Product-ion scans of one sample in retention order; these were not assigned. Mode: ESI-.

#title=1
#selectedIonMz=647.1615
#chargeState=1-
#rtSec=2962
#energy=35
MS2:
587.2509 , 999;
605.2122 , 403

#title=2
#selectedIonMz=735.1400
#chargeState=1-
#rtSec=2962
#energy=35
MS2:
647.1765 , 88;
648.3842 , 191;
649.2153 , 999;
692.7178 , 53;
693.4910 , 26

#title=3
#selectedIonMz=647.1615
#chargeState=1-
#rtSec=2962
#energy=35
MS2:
587.2606 , 129;
588.2945 , 794;
589.2679 , 999;
605.2540 , 84;
606.2462 , 446;
607.2231 , 559

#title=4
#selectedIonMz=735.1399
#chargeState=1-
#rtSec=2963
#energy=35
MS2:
647.1828 , 999;
690.9799 , 24

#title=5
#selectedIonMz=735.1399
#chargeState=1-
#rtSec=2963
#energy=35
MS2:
647.4471 , 137;
648.2122 , 999

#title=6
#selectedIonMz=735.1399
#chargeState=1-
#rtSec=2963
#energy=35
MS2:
589.3589 , 37;
647.2484 , 96;
648.3427 , 166;
649.1800 , 999;
692.9491 , 42;
719.4293 , 25

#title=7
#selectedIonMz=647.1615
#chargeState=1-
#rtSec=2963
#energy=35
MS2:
587.2283 , 999;
605.2232 , 486

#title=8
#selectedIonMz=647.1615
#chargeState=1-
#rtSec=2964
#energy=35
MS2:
587.2536 , 92;
588.2592 , 483;
589.2346 , 999;
605.4011 , 37;
606.3824 , 288;
607.2627 , 509

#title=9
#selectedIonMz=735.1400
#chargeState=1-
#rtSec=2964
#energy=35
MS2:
647.1849 , 999

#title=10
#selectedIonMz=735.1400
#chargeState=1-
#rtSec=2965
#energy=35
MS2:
647.1567 , 86;
648.1840 , 999;
691.6624 , 29

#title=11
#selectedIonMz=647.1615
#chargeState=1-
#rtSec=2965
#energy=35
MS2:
587.2612 , 999;
605.2158 , 462

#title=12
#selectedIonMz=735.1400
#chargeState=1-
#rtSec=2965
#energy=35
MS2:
647.2419 , 109;
648.3781 , 152;
649.2535 , 999;
693.0880 , 60

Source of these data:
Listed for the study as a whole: Petroselinum crispum, blank sample
Instrument: LTQ-FT (Thermo Fisher Scientific)
Sample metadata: cultivar: Paramount; organism: Petroselinum crispum; tissue: root; treatment: cultivation shelf grown
Project: LC-MS analysis of parsley
Accession: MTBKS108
